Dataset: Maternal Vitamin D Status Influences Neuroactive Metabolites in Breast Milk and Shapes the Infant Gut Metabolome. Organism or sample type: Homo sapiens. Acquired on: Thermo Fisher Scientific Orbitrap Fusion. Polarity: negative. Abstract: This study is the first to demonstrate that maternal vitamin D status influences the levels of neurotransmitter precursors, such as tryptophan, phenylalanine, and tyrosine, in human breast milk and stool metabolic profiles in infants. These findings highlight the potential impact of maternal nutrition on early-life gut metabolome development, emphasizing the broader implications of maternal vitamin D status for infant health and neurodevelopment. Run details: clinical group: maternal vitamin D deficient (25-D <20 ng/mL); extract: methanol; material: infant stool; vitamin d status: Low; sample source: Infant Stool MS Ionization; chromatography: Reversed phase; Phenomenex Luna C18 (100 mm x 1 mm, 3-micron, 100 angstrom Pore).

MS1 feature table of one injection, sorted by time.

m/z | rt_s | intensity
385.1687 | 1440 | 2.1e4
451.3023 | 1441 | 2.2e4
100.9335 | 1441 | 4.9e4
112.9855 | 1442 | 7.8e4
421.2958 | 1442 | 3.0e4
450.2989 | 1443 | 8.4e4
362.9554 | 1443 | 3.0e4
117.9286 | 1444 | 5.8e4
145.0506 | 1444 | 3.1e4
129.0557 | 1444 | 4.9e4
115.9206 | 1445 | 6.2e4
100.9335 | 1445 | 4.3e4
399.1480 | 1445 | 4.1e4
525.2529 | 1446 | 2.9e4
336.1592 | 1446 | 2.6e4
100.9335 | 1448 | 4.1e4
100.9335 | 1450 | 4.9e4
568.3615 | 1450 | 3.0e4
351.2024 | 1450 | 3.8e4
115.9206 | 1453 | 6.4e4
571.1651 | 1453 | 2.7e4
362.9555 | 1453 | 2.6e4
485.2214 | 1453 | 2.2e4
347.1711 | 1454 | 6.0e4
117.9286 | 1454 | 5.8e4
519.3907 | 1454 | 3.0e4
112.9855 | 1456 | 7.8e4
117.9286 | 1456 | 5.3e4
362.9573 | 1458 | 2.6e4
117.9286 | 1459 | 6.0e4
129.0557 | 1460 | 4.4e4
100.9335 | 1462 | 4.6e4
383.2912 | 1463 | 2.5e4
158.0823 | 1464 | 1.0e5
144.9234 | 1465 | 7.4e4
100.9335 | 1465 | 4.7e4
144.0666 | 1465 | 4.6e4
453.2315 | 1466 | 7.1e4
454.2349 | 1468 | 2.1e4
449.2002 | 1469 | 5.2e4
362.9554 | 1469 | 2.8e4
158.0823 | 1471 | 1.1e5
117.9286 | 1471 | 5.4e4
465.2856 | 1472 | 5.4e4
117.9286 | 1473 | 5.6e4
362.9555 | 1473 | 2.7e4
115.9206 | 1475 | 6.9e4
451.1407 | 1475 | 2.6e4
480.3095 | 1476 | 1.3e5
129.0557 | 1476 | 3.9e4
250.1449 | 1476 | 1.2e5
112.9855 | 1478 | 6.9e4
158.0823 | 1480 | 1.0e5
112.9855 | 1480 | 7.2e4
100.9335 | 1480 | 4.8e4
117.0192 | 1480 | 4.3e4
145.0506 | 1480 | 2.3e4
385.1590 | 1480 | 3.4e4
362.9557 | 1480 | 2.9e4
386.2908 | 1480 | 2.7e4
636.3490 | 1480 | 2.5e4
362.9799 | 1480 | 2.1e4
544.2587 | 1481 | 1.3e5
129.0557 | 1481 | 4.0e4
572.3258 | 1481 | 2.7e4
558.3327 | 1481 | 2.2e4
369.1737 | 1483 | 7.3e4
527.2685 | 1483 | 3.0e4
144.9234 | 1483 | 6.5e4
117.9286 | 1485 | 5.3e4
100.9335 | 1485 | 4.2e4
362.9828 | 1486 | 2.8e4
451.3275 | 1487 | 3.0e4
447.1897 | 1487 | 2.7e4
362.9800 | 1487 | 2.3e4
115.9206 | 1489 | 5.7e4
299.2478 | 1489 | 6.4e4
117.9286 | 1489 | 4.8e4
299.2452 | 1489 | 2.2e4
622.5106 | 1490 | 3.7e4
342.2645 | 1491 | 1.4e5
621.5071 | 1492 | 9.5e4
345.2642 | 1492 | 3.0e4
642.5310 | 1493 | 2.9e4
343.2679 | 1494 | 2.5e4
299.2692 | 1494 | 6.6e4
115.9206 | 1496 | 5.6e4
134.8946 | 1496 | 2.7e4
100.9335 | 1497 | 4.1e4
117.9286 | 1497 | 3.4e4
299.2494 | 1498 | 6.5e4
115.9206 | 1500 | 5.4e4
144.9234 | 1501 | 6.1e4
622.5411 | 1501 | 4.1e4
129.0556 | 1502 | 3.1e4
447.1896 | 1503 | 3.1e4
112.9855 | 1506 | 6.2e4
427.2158 | 1506 | 4.2e4
427.1794 | 1506 | 8.7e4
117.9286 | 1506 | 5.2e4
358.2515 | 1506 | 5.2e4
100.9335 | 1506 | 4.8e4
362.9826 | 1506 | 3.3e4
389.2698 | 1506 | 2.4e4
391.2882 | 1506 | 2.3e4
158.0823 | 1507 | 9.4e4
527.2685 | 1507 | 3.6e4
169.9927 | 1507 | 2.4e4
443.1744 | 1507 | 2.8e4
112.9855 | 1508 | 6.5e4
362.9553 | 1509 | 2.9e4
190.9285 | 1510 | 3.1e4
117.9286 | 1511 | 5.4e4
231.9317 | 1511 | 2.3e4
441.2856 | 1512 | 7.0e4
100.9335 | 1512 | 6.0e4
114.9340 | 1512 | 2.4e4
529.2842 | 1512 | 2.3e4
115.9206 | 1513 | 7.8e4
112.9855 | 1513 | 6.6e4
470.2298 | 1513 | 4.6e4
235.9261 | 1515 | 3.5e4
342.2645 | 1515 | 9.9e4
100.9335 | 1515 | 5.8e4
385.1687 | 1515 | 5.0e4
515.2685 | 1515 | 3.4e4
446.3274 | 1515 | 2.3e4
428.1827 | 1515 | 2.1e4
384.2752 | 1516 | 5.6e4
362.9555 | 1516 | 2.6e4
545.2792 | 1516 | 2.4e4
112.9855 | 1517 | 6.4e4
129.0557 | 1517 | 3.7e4
144.9234 | 1518 | 8.1e4
362.9554 | 1518 | 2.4e4
192.9288 | 1519 | 2.2e4
117.9286 | 1519 | 5.6e4
112.9855 | 1520 | 6.6e4
519.3907 | 1520 | 3.3e4
129.0557 | 1520 | 3.2e4
617.4816 | 1520 | 2.7e4
466.3303 | 1520 | 2.1e4
362.9830 | 1521 | 2.4e4
112.9855 | 1523 | 6.2e4
554.3822 | 1524 | 2.3e4
539.2298 | 1525 | 2.3e4
362.9555 | 1525 | 2.7e4
117.9286 | 1526 | 5.2e4
362.9829 | 1527 | 2.8e4
471.2601 | 1527 | 3.0e4
117.9286 | 1527 | 5.2e4
478.3464 | 1528 | 1.2e5
451.2159 | 1530 | 5.8e4
100.9335 | 1533 | 6.2e4
144.9234 | 1534 | 8.2e4
117.9286 | 1536 | 4.6e4
471.2617 | 1536 | 6.5e4
362.9828 | 1536 | 2.6e4
362.9555 | 1537 | 2.2e4
343.0852 | 1539 | 9.1e4
115.9206 | 1539 | 8.5e4
413.2001 | 1539 | 5.7e4
493.2241 | 1540 | 1.3e5
132.9234 | 1541 | 3.2e4
472.2290 | 1541 | 2.4e4
362.9554 | 1541 | 2.1e4
100.9335 | 1542 | 6.2e4
112.9855 | 1542 | 4.4e4
115.9207 | 1543 | 8.2e4
117.9286 | 1543 | 4.9e4
471.2625 | 1544 | 7.4e4
513.2892 | 1545 | 4.3e4
472.2243 | 1545 | 2.2e4
362.9555 | 1545 | 2.1e4
115.9206 | 1546 | 9.3e4
115.9207 | 1547 | 9.0e4
271.2280 | 1547 | 6.3e4
112.9855 | 1547 | 3.8e4
100.9335 | 1548 | 6.3e4
144.9234 | 1550 | 8.6e4
474.1259 | 1550 | 2.3e4
493.3535 | 1550 | 2.2e4
468.3850 | 1550 | 2.2e4
112.9855 | 1551 | 3.7e4
511.2735 | 1551 | 6.8e4
494.2274 | 1552 | 3.6e4
471.2633 | 1552 | 6.5e4
474.2502 | 1552 | 6.1e4
144.9234 | 1554 | 9.4e4
471.7434 | 1555 | 7.8e4
571.1668 | 1555 | 5.3e4
117.8107 | 1555 | 4.0e4
132.9234 | 1555 | 3.4e4
100.9335 | 1555 | 7.6e4
112.9855 | 1555 | 3.8e4
117.9286 | 1556 | 5.2e4
472.2247 | 1557 | 2.7e4
362.9561 | 1557 | 2.2e4
112.9855 | 1558 | 4.1e4
471.2264 | 1559 | 5.8e4
445.1901 | 1559 | 3.5e4
471.2111 | 1559 | 2.3e4
115.9206 | 1559 | 9.9e4
158.0823 | 1559 | 6.7e4
132.9234 | 1559 | 3.9e4
100.9335 | 1560 | 6.6e4
362.9827 | 1561 | 2.3e4
112.9855 | 1565 | 3.8e4
100.9335 | 1566 | 8.1e4
485.2213 | 1566 | 5.6e4
325.1840 | 1566 | 3.7e4
403.2852 | 1566 | 3.0e4
362.9558 | 1566 | 2.2e4
158.0823 | 1567 | 6.9e4
114.9340 | 1568 | 2.1e4
144.9234 | 1569 | 1.0e5
471.2624 | 1569 | 6.4e4
313.2747 | 1570 | 2.9e4
144.9234 | 1570 | 8.9e4
144.9234 | 1574 | 9.8e4
132.9234 | 1574 | 4.0e4
115.9206 | 1575 | 1.1e5
344.2802 | 1575 | 7.6e4
471.2620 | 1575 | 5.4e4
362.9828 | 1575 | 2.5e4
117.9286 | 1575 | 4.5e4
356.2803 | 1576 | 3.3e4
413.1802 | 1578 | 1.0e5
117.9286 | 1578 | 4.5e4
418.2961 | 1579 | 2.3e4
158.0823 | 1579 | 7.0e4
414.1835 | 1580 | 2.7e4
202.0716 | 1580 | 2.1e4
115.9206 | 1580 | 1.0e5
362.9554 | 1581 | 2.1e4
112.9855 | 1582 | 3.9e4
514.2843 | 1583 | 2.5e4
144.9234 | 1584 | 1.1e5
100.9335 | 1584 | 9.0e4
117.9286 | 1584 | 5.2e4
413.1903 | 1584 | 7.0e4
144.9234 | 1585 | 9.6e4
112.9855 | 1585 | 4.1e4
362.9564 | 1585 | 2.1e4
132.9234 | 1589 | 4.1e4
362.9823 | 1589 | 2.3e4
100.9335 | 1589 | 7.6e4
115.9206 | 1590 | 1.1e5
417.2855 | 1590 | 8.7e4
344.1565 | 1590 | 3.1e4
117.9286 | 1591 | 5.3e4
471.2223 | 1591 | 4.6e4
471.2624 | 1591 | 3.7e4
312.2543 | 1593 | 4.4e4
362.9559 | 1595 | 2.3e4
100.9335 | 1595 | 8.1e4
112.9855 | 1596 | 4.6e4
144.9234 | 1597 | 1.1e5
471.2222 | 1601 | 3.6e4
132.9234 | 1602 | 4.0e4
115.9206 | 1602 | 1.1e5
117.9286 | 1604 | 4.6e4
117.0192 | 1604 | 3.2e4
112.9855 | 1605 | 4.9e4
115.9207 | 1606 | 9.4e4
112.9855 | 1607 | 4.3e4
285.2435 | 1608 | 2.8e4
100.9335 | 1608 | 8.2e4
117.9286 | 1608 | 4.7e4
132.9234 | 1608 | 4.3e4
117.9286 | 1609 | 4.4e4
370.2958 | 1611 | 7.4e4
158.0823 | 1611 | 7.1e4
362.9555 | 1611 | 2.3e4
271.2280 | 1612 | 3.6e4
382.2959 | 1612 | 2.0e4
144.0666 | 1613 | 3.2e4
132.9234 | 1614 | 4.1e4
144.9234 | 1615 | 1.1e5
115.9206 | 1615 | 1.1e5
117.9286 | 1616 | 4.1e4
115.9207 | 1617 | 9.9e4
115.9206 | 1618 | 1.2e5
144.9234 | 1618 | 1.1e5
100.9335 | 1618 | 7.7e4
132.9234 | 1618 | 4.6e4
112.9855 | 1618 | 4.4e4
114.9340 | 1618 | 2.1e4
112.9855 | 1619 | 4.5e4
100.9335 | 1620 | 9.1e4
327.2902 | 1621 | 3.7e4
134.8946 | 1621 | 2.8e4
115.9206 | 1621 | 1.2e5
117.9286 | 1622 | 4.4e4
100.9335 | 1622 | 9.0e4
362.9555 | 1622 | 2.6e4
144.9234 | 1624 | 1.3e5
158.0823 | 1624 | 7.7e4
132.9234 | 1624 | 4.2e4
471.2222 | 1624 | 2.2e4
487.2370 | 1624 | 7.3e4
112.9855 | 1624 | 4.7e4
423.3227 | 1624 | 2.2e4
491.3589 | 1626 | 3.6e4
382.2959 | 1626 | 2.5e4
100.9335 | 1627 | 8.6e4
112.9855 | 1627 | 4.9e4
144.9234 | 1631 | 1.2e5
100.9335 | 1631 | 9.7e4
158.0823 | 1631 | 7.7e4
112.9855 | 1631 | 4.8e4
362.9827 | 1631 | 3.1e4
338.2698 | 1631 | 2.6e4
471.2621 | 1631 | 2.4e4
115.9206 | 1632 | 1.2e5
117.9286 | 1632 | 4.0e4
362.9555 | 1634 | 2.5e4
471.2221 | 1634 | 2.1e4
144.9234 | 1634 | 1.0e5
112.9855 | 1634 | 4.7e4
115.9206 | 1637 | 1.2e5
202.0715 | 1638 | 2.3e4
117.0192 | 1638 | 3.2e4
362.9826 | 1638 | 2.2e4
117.9286 | 1639 | 3.6e4
327.2327 | 1641 | 2.1e4
144.9234 | 1641 | 1.1e5
100.9335 | 1642 | 9.1e4
115.9208 | 1642 | 1.1e5
117.9286 | 1642 | 4.2e4
327.2902 | 1642 | 2.6e4
132.9234 | 1642 | 4.4e4
338.2698 | 1642 | 3.5e4
115.9206 | 1644 | 1.2e5
362.9828 | 1645 | 2.5e4
618.4840 | 1646 | 2.2e4
112.9855 | 1647 | 5.4e4
144.9234 | 1648 | 1.2e5
158.0823 | 1648 | 7.0e4
134.8946 | 1648 | 3.2e4
576.9555 | 1648 | 2.7e4
362.9822 | 1648 | 2.6e4
112.9855 | 1650 | 5.7e4
117.9286 | 1650 | 3.5e4
132.9234 | 1652 | 4.6e4
413.2001 | 1653 | 9.6e4
519.3907 | 1653 | 4.9e4
362.9828 | 1653 | 2.5e4
618.4841 | 1653 | 2.1e4
158.0823 | 1654 | 6.1e4
202.0714 | 1657 | 2.5e4
362.9824 | 1657 | 2.4e4
202.0848 | 1657 | 2.1e4
132.9234 | 1658 | 4.7e4
117.9286 | 1658 | 3.4e4
100.9335 | 1659 | 1.1e5
158.0823 | 1659 | 7.1e4
362.9555 | 1659 | 3.2e4
115.9206 | 1660 | 1.3e5
617.4816 | 1660 | 4.7e4
414.2035 | 1660 | 2.4e4
117.9286 | 1660 | 3.6e4
132.9234 | 1662 | 4.3e4
134.8946 | 1663 | 3.7e4
112.9855 | 1665 | 4.6e4
303.2328 | 1665 | 3.9e4
115.9206 | 1666 | 1.3e5
134.8946 | 1667 | 5.1e4
132.9234 | 1667 | 4.7e4
362.9555 | 1667 | 3.1e4
100.9335 | 1667 | 1.0e5
158.0823 | 1667 | 7.6e4
112.9855 | 1667 | 5.0e4
117.0192 | 1667 | 4.5e4
362.9826 | 1667 | 2.2e4
100.9336 | 1668 | 1.1e5
144.9234 | 1668 | 1.4e5
132.9234 | 1669 | 5.1e4
158.0823 | 1670 | 6.7e4
618.4842 | 1673 | 2.5e4
202.0710 | 1675 | 2.5e4
362.9827 | 1676 | 2.9e4
100.9335 | 1678 | 9.8e4
213.9826 | 1678 | 2.3e4
132.9234 | 1681 | 4.2e4
117.0192 | 1682 | 3.4e4
202.0716 | 1684 | 2.4e4
134.8946 | 1684 | 1.4e5
176.8433 | 1685 | 3.4e4
144.9234 | 1686 | 1.2e5
136.8916 | 1686 | 6.9e4
132.9234 | 1686 | 4.5e4
115.9206 | 1686 | 1.3e5
617.4818 | 1686 | 4.8e4
576.9557 | 1686 | 4.5e4
429.2132 | 1686 | 3.4e4
178.8430 | 1686 | 3.4e4
178.8404 | 1686 | 2.8e4
180.8401 | 1686 | 2.4e4
135.8947 | 1686 | 2.2e4
